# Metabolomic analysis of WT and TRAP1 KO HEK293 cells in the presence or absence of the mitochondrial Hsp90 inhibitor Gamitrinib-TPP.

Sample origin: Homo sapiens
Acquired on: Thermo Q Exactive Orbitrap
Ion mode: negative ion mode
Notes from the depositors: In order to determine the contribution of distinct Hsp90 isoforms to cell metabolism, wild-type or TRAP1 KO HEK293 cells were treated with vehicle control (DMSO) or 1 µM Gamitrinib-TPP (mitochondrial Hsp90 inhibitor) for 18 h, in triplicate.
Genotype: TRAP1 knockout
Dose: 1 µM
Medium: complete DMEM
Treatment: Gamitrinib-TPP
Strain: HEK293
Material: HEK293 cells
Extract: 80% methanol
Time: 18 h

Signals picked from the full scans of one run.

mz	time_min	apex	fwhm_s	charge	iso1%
130.041	3.91	3.0e4	17	-	-
125.036	3.93	2.2e5	28	-	-
165.078	3.93	1.5e5	25	-	-
124.052	3.93	8.7e4	317	-	-
121.944	3.93	3.2e4	182	-	-
232.925	3.95	1.1e5	7	-	-
310.902	3.95	3.6e4	11	-	-
127.999	3.98	2.5e4	28	-	-
236.093	4.07	2.4e4	37	-	-
128.040	4.11	2.5e4	61	-	-
144.042	4.13	6.7e4	315	-	-
173.118	4.18	2.5e4	60	-	-
202.109	4.20	5.3e4	37	-	-
135.045	4.22	1.3e5	12	-	-
124.015	4.22	2.8e4	151	-	-
147.012	4.24	2.9e4	27	-	-
141.013	4.29	4.8e4	24	-	-
120.020	4.33	1.4e5	301	-	-
435.052	4.33	7.0e4	24	1	27
457.034	4.33	5.7e4	27	-	-
391.006	4.33	3.1e4	24	-	-
91.030	4.35	8.3e4	9	-	-
411.008	4.35	4.6e4	21	-	-
165.041	4.35	2.8e4	45	-	-
135.045	4.38	1.2e5	70	-	-
155.010	4.38	2.8e4	25	-	-
150.056	4.40	1.1e5	15	-	-
375.031	4.40	9.7e4	25	1	22
204.043	4.40	9.4e4	24	-	-
165.056	4.40	3.7e4	28	-	-
250.070	4.40	2.5e4	21	-	-
138.056	4.42	3.3e4	48	-	-
356.048	4.42	2.6e4	27	-	-
438.027	4.42	2.4e4	24	-	-
206.040	4.44	3.7e4	21	-	-
206.049	4.44	2.8e4	33	-	-
141.011	4.46	5.4e4	64	-	-
248.080	4.49	5.0e4	24	-	-
371.060	4.53	8.6e4	32	1	25
166.051	4.53	7.8e4	29	-	-
152.010	4.53	3.9e4	63	-	-
145.015	4.53	2.7e4	103	-	-
130.041	4.55	2.8e4	13	-	-
197.043	4.58	6.0e4	25	-	-
93.021	4.62	2.8e4	381	-	-
174.023	4.62	2.5e4	25	-	-
232.925	4.64	1.5e5	7	-	-
310.902	4.64	5.5e4	5	-	-
172.098	4.69	3.7e4	33	-	-
130.041	4.78	2.8e4	15	-	-
155.010	4.87	2.8e4	27	-	-
149.061	4.87	2.4e4	172	-	-
162.960	4.89	2.5e4	129	-	-
141.023	4.93	4.8e4	36	-	-
112.023	4.93	4.4e4	27	-	-
115.007	4.93	2.9e4	117	-	-
166.026	4.93	2.6e4	146	-	-
111.031	4.96	6.4e4	114	-	-
146.036	4.96	3.6e4	13	-	-
136.027	4.96	3.6e4	66	-	-
192.067	4.98	1.0e5	22	-	-
141.012	4.98	5.2e4	38	-	-
158.082	5.00	8.4e4	65	-	-
210.021	5.07	3.3e4	20	-	-
128.018	5.09	1.9e5	20	-	-
241.120	5.18	4.8e4	17	-	-
165.041	5.18	2.6e4	63	-	-
169.992	5.20	3.7e5	19	-	-
126.002	5.20	2.6e5	17	-	-
134.036	5.20	1.6e5	301	-	-
116.026	5.20	1.3e5	318	-	-
130.041	5.20	3.1e4	11	-	-
144.020	5.20	2.5e4	20	-	-
104.026	5.20	2.4e4	83	-	-
138.031	5.23	6.4e4	201	-	-
133.052	5.23	6.0e4	245	-	-
251.995	5.23	5.6e4	17	-	-
109.004	5.23	3.0e4	310	-	-
162.042	5.23	2.8e4	285	-	-
188.093	5.29	4.1e4	20	-	-
155.010	5.29	2.4e4	23	-	-
141.012	5.36	5.3e4	65	-	-
248.013	5.36	3.3e4	15	-	-
272.058	5.38	5.1e4	17	-	-
275.032	5.40	4.4e4	16	-	-
249.063	5.43	2.7e4	19	-	-
178.051	5.45	3.0e5	16	-	-
170.833	5.49	3.3e4	222	-	-
155.010	5.52	2.7e4	17	-	-
91.030	5.61	7.5e4	113	-	-
147.031	5.61	3.4e4	12	-	-
233.013	5.70	2.4e4	17	-	-
197.043	5.72	3.7e4	17	-	-
170.024	5.72	3.0e4	16	-	-
257.078	5.85	3.6e4	19	-	-
174.023	5.85	2.5e4	19	-	-
203.002	5.88	9.3e4	19	-	-
146.028	5.88	5.6e4	13	-	-
186.114	5.90	2.5e4	24	-	-
176.039	5.92	5.6e4	16	-	-
155.010	5.94	2.4e4	21	-	-
156.912	5.99	3.5e4	7	-	-
141.011	6.03	6.4e4	43	-	-
147.066	6.05	5.4e4	19	-	-
314.928	6.05	3.1e4	298	-	-
188.002	6.05	2.7e4	16	-	-
291.008	6.05	2.6e4	192	-	-
133.992	6.10	1.2e5	20	-	-
220.945	6.10	6.4e4	422	-	-
206.049	6.12	4.7e4	16	-	-
265.094	6.12	3.9e4	17	-	-
302.948	6.14	3.8e4	118	-	-
188.057	6.14	3.3e4	44	-	-
243.062	6.21	7.3e4	19	-	-
279.039	6.26	2.4e4	17	-	-
144.020	6.30	2.6e4	36	-	-
130.041	6.30	2.4e4	26	-	-
245.078	6.36	2.1e5	16	-	-
281.055	6.36	6.1e4	14	-	-
195.087	6.36	5.8e4	20	-	-
155.033	6.36	3.8e4	16	-	-
151.061	6.39	4.9e4	30	-	-
158.119	6.39	3.8e4	14	-	-
276.145	6.39	3.2e4	14	-	-
172.134	6.39	3.1e4	16	-	-
216.124	6.39	2.4e4	14	-	-
305.099	6.41	9.3e4	14	-	-
155.009	6.41	2.4e4	19	-	-
142.996	6.43	5.6e4	106	-	-
144.103	6.45	3.2e4	18	-	-
224.023	6.50	2.9e4	102	-	-
286.917	6.50	2.6e4	144	-	-
246.981	6.52	1.9e5	140	1	7
286.974	6.56	7.1e4	114	-	-
141.012	6.56	6.4e4	59	-	-
410.988	6.56	4.9e4	73	-	-
360.990	6.56	2.8e4	100	-	-
368.977	6.58	4.2e4	97	-	-
204.971	6.61	1.5e5	150	-	-
119.039	6.65	2.8e4	232	-	-
352.947	6.65	2.7e4	142	-	-
155.009	6.67	2.4e4	119	-	-
162.023	6.72	3.8e5	15	1	12
381.009	6.72	5.8e4	60	-	-
469.030	6.72	3.0e4	50	-	-
249.992	6.72	2.9e4	17	-	-
192.027	6.72	2.7e4	13	-	-
244.026	6.72	2.7e4	16	-	-
158.046	6.74	1.7e5	23	-	-
296.019	6.74	4.0e4	15	-	-
356.040	6.74	3.8e4	13	-	-
114.056	6.76	3.2e5	19	1	7
274.037	6.76	1.7e5	16	1	10
277.011	6.76	9.4e4	15	-	-
214.016	6.76	6.4e4	15	-	-
209.004	6.76	4.2e4	222	-	-
247.001	6.76	2.5e4	11	-	-
179.035	6.79	1.2e5	21	-	-
322.115	6.79	3.3e4	15	-	-
463.012	6.81	3.5e4	46	-	-
427.019	6.81	3.0e4	45	-	-
365.032	6.83	4.6e4	57	-	-
447.035	6.83	3.5e4	50	-	-
226.084	6.83	2.5e4	16	-	-
236.992	6.85	5.9e4	165	-	-
147.045	6.92	1.5e5	5	-	-
141.012	6.92	7.7e4	71	-	-
115.007	6.92	2.5e4	143	-	-
110.976	6.94	6.6e4	18	-	-
340.924	6.96	2.8e4	307	-	-
187.109	6.96	2.4e4	9	-	-
388.087	6.98	4.6e4	15	-	-
450.073	6.98	3.4e4	22	-	-
470.089	6.98	2.9e4	14	-	-
117.031	6.98	2.4e4	31	-	-
328.078	7.00	3.0e5	15	-	-
249.049	7.00	2.3e5	18	-	-
222.030	7.00	2.1e5	19	1	12
204.064	7.00	1.7e5	18	1	11
410.081	7.00	1.1e5	15	-	-
286.067	7.00	1.0e5	15	-	-
352.039	7.00	6.3e4	17	-	-
306.084	7.00	5.8e4	16	-	-
492.084	7.00	4.7e4	18	-	-
338.037	7.00	3.5e4	14	-	-
515.139	7.00	3.1e4	13	-	-
368.013	7.00	2.4e4	13	-	-
260.060	7.03	1.9e5	14	-	-
368.070	7.03	7.9e4	15	-	-
248.054	7.03	7.6e4	18	-	-
232.059	7.03	7.5e4	16	-	-
433.136	7.03	7.3e4	11	-	-
344.052	7.03	4.7e4	15	-	-
434.042	7.03	3.4e4	14	-	-
597.144	7.03	2.4e4	10	-	-
351.133	7.05	3.3e5	13	1	18
322.061	7.05	6.0e4	15	-	-
192.067	7.05	2.6e4	15	-	-
384.044	7.05	2.5e4	15	-	-
426.055	7.05	2.4e4	14	-	-
147.045	7.07	4.2e5	14	1	11
262.049	7.07	1.0e5	14	-	-
165.069	7.07	9.3e4	14	-	-
404.064	7.07	4.7e4	18	-	-
329.081	7.07	4.3e4	18	-	-
411.085	7.07	3.1e4	13	-	-
250.053	7.07	2.7e4	15	-	-
102.031	7.07	2.5e4	179	-	-
164.063	7.09	6.2e4	16	-	-
224.028	7.09	6.2e4	17	-	-
164.127	7.09	5.7e4	14	-	-
164.018	7.09	3.8e4	10	-	-
153.994	7.09	3.1e4	14	-	-
486.067	7.09	3.0e4	15	-	-
164.066	7.11	1.5e5	16	-	-
319.073	7.11	9.9e4	13	-	-
130.080	7.13	6.5e4	16	-	-
160.061	7.13	4.4e4	19	-	-
235.998	7.13	2.5e4	8	-	-
214.016	7.15	2.0e5	13	-	-
189.971	7.15	5.4e4	11	-	-
216.990	7.15	5.0e4	13	-	-
189.034	7.15	2.8e4	13	-	-
136.007	7.15	2.5e4	281	-	-
130.081	7.17	1.5e5	11	-	-
169.051	7.17	2.5e4	227	-	-
317.148	7.19	1.5e5	11	-	-
399.151	7.19	2.6e4	9	-	-
252.083	7.21	9.0e4	16	-	-
285.089	7.21	7.6e4	11	-	-
296.019	7.21	3.6e4	15	-	-
271.105	7.21	2.4e4	22	-	-
416.089	7.23	3.5e4	15	-	-
96.988	7.23	2.6e4	62	-	-
170.080	7.25	1.5e5	39	-	-
228.064	7.25	9.3e4	17	-	-
272.099	7.25	9.0e4	16	-	-
219.087	7.25	3.9e4	11	-	-
350.060	7.25	2.4e4	6	-	-
229.145	7.25	2.4e4	39	-	-
283.164	7.28	2.8e5	12	-	-
135.045	7.28	1.0e5	119	-	-
288.077	7.28	6.9e4	17	-	-
160.007	7.28	3.1e4	12	-	-
310.068	7.28	3.0e4	16	-	-
280.078	7.28	2.8e4	12	-	-
188.057	7.28	2.5e4	10	-	-
518.108	7.28	2.5e4	9	-	-
226.075	7.30	2.5e5	15	-	-
365.167	7.30	5.9e4	10	-	-
295.097	7.30	4.0e4	14	-	-
80.975	7.30	2.5e4	51	-	-
122.025	7.32	9.0e4	52	-	-
158.082	7.32	8.9e4	47	-	-
130.128	7.32	8.1e4	12	-	-
158.119	7.32	4.6e4	11	-	-
130.097	7.32	3.8e4	11	-	-
392.070	7.32	3.1e4	17	-	-
119.039	7.32	2.9e4	43	-	-
102.010	7.32	2.8e4	33	-	-
198.075	7.34	8.6e4	16	-	-
459.197	7.34	4.4e4	11	-	-
184.098	7.34	4.1e4	14	-	-
249.055	7.34	3.9e4	11	-	-
321.081	7.34	3.2e4	10	-	-
453.183	7.34	3.1e4	9	-	-
254.080	7.36	3.5e5	12	1	8
130.082	7.36	2.4e5	14	-	-
437.214	7.36	1.9e5	9	1	21
322.077	7.36	1.1e5	11	-	-
371.180	7.36	7.3e4	11	-	-
286.091	7.36	2.9e4	14	-	-
202.109	7.36	2.7e4	11	-	-
267.074	7.38	2.5e5	17	1	11
146.082	7.38	1.0e5	14	-	-
398.084	7.38	4.2e4	14	-	-
303.081	7.38	3.9e4	14	-	-
244.100	7.38	3.2e4	12	-	-
156.912	7.38	2.5e4	53	-	-
382.110	7.40	1.8e5	14	1	23
218.095	7.40	8.0e4	12	-	-
276.062	7.40	5.9e4	14	-	-
316.080	7.40	5.0e4	14	-	-
219.101	7.40	4.9e4	12	-	-
218.118	7.40	3.3e4	11	-	-
464.113	7.42	5.0e4	16	-	-
322.088	7.42	4.2e4	13	-	-
238.994	7.42	3.7e4	153	-	-
349.077	7.42	3.4e4	19	-	-
240.085	7.42	3.0e4	11	-	-
176.093	7.44	8.3e4	15	-	-
404.092	7.44	4.1e4	15	-	-
207.078	7.48	3.1e4	13	-	-
196.073	7.53	6.2e4	14	-	-
147.066	7.53	4.2e4	16	-	-
133.052	7.53	2.9e4	32	-	-
180.067	7.53	2.4e4	23	-	-
212.054	7.55	6.8e4	13	-	-
148.008	7.57	7.1e4	15	-	-
91.030	7.57	4.3e4	10	-	-
130.082	7.59	2.2e5	8	-	-
190.043	7.59	6.7e4	38	-	-
130.127	7.61	8.6e4	11	-	-
334.086	7.61	6.2e4	15	-	-
214.070	7.61	5.4e4	38	-	-
458.100	7.61	5.3e4	16	-	-
142.026	7.61	4.8e4	30	-	-
365.167	7.61	3.8e4	13	-	-
248.973	7.61	3.3e4	49	-	-
155.010	7.61	3.3e4	62	-	-
310.068	7.61	3.3e4	15	-	-
119.039	7.61	2.8e4	40	-	-
283.164	7.63	3.3e5	14	1	19
188.046	7.63	2.3e5	20	-	-
288.077	7.63	6.9e4	16	-	-
304.053	7.63	5.5e4	19	-	-
318.055	7.63	4.4e4	18	-	-
416.089	7.63	4.3e4	15	-	-
190.018	7.63	4.2e4	15	-	-
130.083	7.65	3.1e5	13	-	-
181.072	7.65	2.2e5	16	-	-
376.097	7.65	9.4e4	16	-	-
141.012	7.65	9.0e4	26	-	-
131.093	7.65	6.9e4	16	-	-
121.051	7.65	6.8e4	16	-	-
169.062	7.65	6.6e4	15	-	-
436.105	7.65	4.6e4	19	-	-
215.129	7.65	3.0e4	99	-	-
294.094	7.67	2.7e5	16	-	-
130.091	7.67	2.2e5	13	-	-
215.065	7.67	1.7e5	20	-	-
130.094	7.67	1.1e5	13	-	-
130.048	7.67	8.4e4	10	-	-
518.108	7.67	3.4e4	22	-	-
534.085	7.67	2.8e4	18	-	-
144.067	7.69	1.8e5	15	-	-
190.072	7.69	1.7e5	14	-	-
124.004	7.69	1.0e5	63	-	-
141.022	7.69	7.5e4	78	-	-
354.102	7.69	7.3e4	18	1	24
370.080	7.69	7.1e4	18	-	-
452.083	7.69	5.4e4	20	-	-
141.024	7.69	4.0e4	136	-	-
263.054	7.69	2.4e4	13	-	-
135.045	7.71	1.1e5	71	-	-
540.102	7.71	2.4e4	21	-	-
216.088	7.74	8.7e4	19	-	-
400.057	7.74	3.1e4	25	-	-
185.057	7.74	2.6e4	62	-	-
128.072	7.76	5.8e4	53	-	-
231.045	7.76	5.6e4	15	-	-
94.990	7.78	1.1e5	30	-	-
172.062	7.78	7.8e4	15	-	-
196.029	7.80	7.4e4	13	-	-
178.018	7.82	4.3e4	17	-	-
142.025	7.82	3.8e4	8	-	-
202.109	7.82	3.7e4	25	-	-
408.128	7.82	2.4e4	12	-	-
326.125	7.84	2.6e5	12	1	15
285.026	7.84	2.5e4	8	-	-
314.982	7.84	2.5e4	37	-	-
306.026	7.84	2.4e4	28	-	-
232.979	7.87	3.0e5	75	-	-
232.925	7.87	2.1e5	5	-	-
173.957	7.87	1.4e5	72	-	-
154.947	7.87	1.3e5	45	-	-
194.906	7.87	1.0e5	21	-	-
174.955	7.87	9.1e4	73	-	-
314.928	7.87	3.7e4	32	-	-
292.946	7.87	3.4e4	9	-	-
283.078	7.87	2.8e4	13	-	-
291.008	7.87	2.5e4	32	-	-
447.035	7.89	4.2e4	16	-	-
360.990	7.89	3.3e4	40	-	-
449.092	7.91	3.6e4	16	-	-
389.071	7.91	3.2e4	17	-	-
256.060	7.91	3.1e4	20	-	-
367.089	7.93	7.9e4	18	-	-
225.065	7.93	2.5e4	16	-	-
307.068	7.95	4.4e4	17	-	-
202.030	7.95	2.4e4	12	-	-
285.086	7.98	2.6e5	16	1	14
142.026	7.98	4.3e4	8	-	-
299.071	7.98	4.0e4	13	-	-
261.041	7.98	3.0e4	14	-	-
276.932	7.98	2.5e4	39	-	-
207.999	8.00	6.8e4	17	-	-
374.116	8.00	3.8e4	12	-	-
242.065	8.00	3.8e4	30	-	-
388.036	8.00	3.3e4	10	-	-
150.023	8.00	2.8e4	10	-	-
199.073	8.00	2.6e4	10	-	-
215.033	8.00	2.4e4	23	-	-
232.925	8.02	2.5e5	5	-	-
292.140	8.02	2.3e5	18	-	-
246.021	8.02	3.7e4	14	-	-
172.098	8.02	3.7e4	17	-	-
352.042	8.02	3.3e4	13	-	-
234.976	8.02	3.1e4	51	-	-
301.060	8.02	2.6e4	13	-	-
